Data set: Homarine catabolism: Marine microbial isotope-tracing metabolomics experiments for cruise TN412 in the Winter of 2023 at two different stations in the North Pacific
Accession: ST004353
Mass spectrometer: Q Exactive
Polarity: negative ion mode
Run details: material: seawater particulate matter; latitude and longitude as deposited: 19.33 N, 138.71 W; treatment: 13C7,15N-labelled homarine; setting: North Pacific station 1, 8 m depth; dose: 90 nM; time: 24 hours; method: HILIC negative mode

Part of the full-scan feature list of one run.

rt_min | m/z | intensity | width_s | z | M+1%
5.76 | 61.002 | 1.9e5 | 9 | - | -
5.78 | 172.957 | 5.2e4 | 93 | - | -
5.78 | 157.011 | 3.9e4 | 6 | - | -
5.79 | 294.904 | 4.5e4 | 8 | - | -
5.79 | 61.017 | 4.4e4 | 6 | - | -
5.79 | 139.975 | 4.4e4 | 34 | - | -
5.81 | 129.055 | 4.5e4 | 22 | - | -
5.82 | 92.049 | 6.9e4 | 19 | - | -
5.82 | 61.027 | 5.8e4 | 17 | - | -
5.82 | 226.995 | 3.3e4 | 18 | - | -
5.85 | 151.039 | 3.8e4 | 16 | - | -
5.87 | 357.062 | 6.0e4 | 43 | - | -
5.89 | 78.918 | 2.9e4 | 7 | - | -
5.90 | 178.027 | 7.0e4 | 16 | - | -
5.90 | 249.046 | 3.3e4 | 8 | - | -
5.92 | 87.008 | 5.0e4 | 17 | - | -
5.95 | 61.010 | 5.4e4 | 6 | - | -
5.95 | 145.051 | 2.9e4 | 6 | - | -
5.98 | 61.004 | 5.9e4 | 11 | - | -
5.99 | 107.035 | 1.2e5 | 12 | - | -
5.99 | 132.056 | 5.2e4 | 9 | - | -
5.99 | 120.056 | 4.4e4 | 8 | - | -
6.02 | 154.087 | 6.8e4 | 51 | - | -
6.04 | 61.998 | 1.0e5 | 4 | - | -
6.07 | 284.268 | 1.0e5 | 72 | - | -
6.07 | 316.922 | 5.2e4 | 9 | - | -
6.07 | 99.019 | 4.7e4 | 27 | - | -
6.08 | 249.970 | 1.7e5 | 212 | - | -
6.08 | 212.017 | 4.5e4 | 6 | - | -
6.10 | 61.017 | 1.0e5 | 16 | - | -
6.10 | 162.939 | 7.0e4 | 9 | - | -
6.10 | 209.949 | 6.5e4 | 14 | - | -
6.10 | 61.010 | 5.2e4 | 10 | - | -
6.12 | 161.913 | 1.7e5 | 10 | - | -
6.12 | 82.040 | 8.7e4 | 17 | - | -
6.12 | 61.027 | 8.0e4 | 26 | - | -
6.12 | 222.970 | 5.5e4 | 6 | - | -
6.13 | 111.019 | 6.1e4 | 45 | - | -
6.15 | 61.998 | 1.3e5 | 86 | - | -
6.15 | 115.920 | 7.1e4 | 11 | - | -
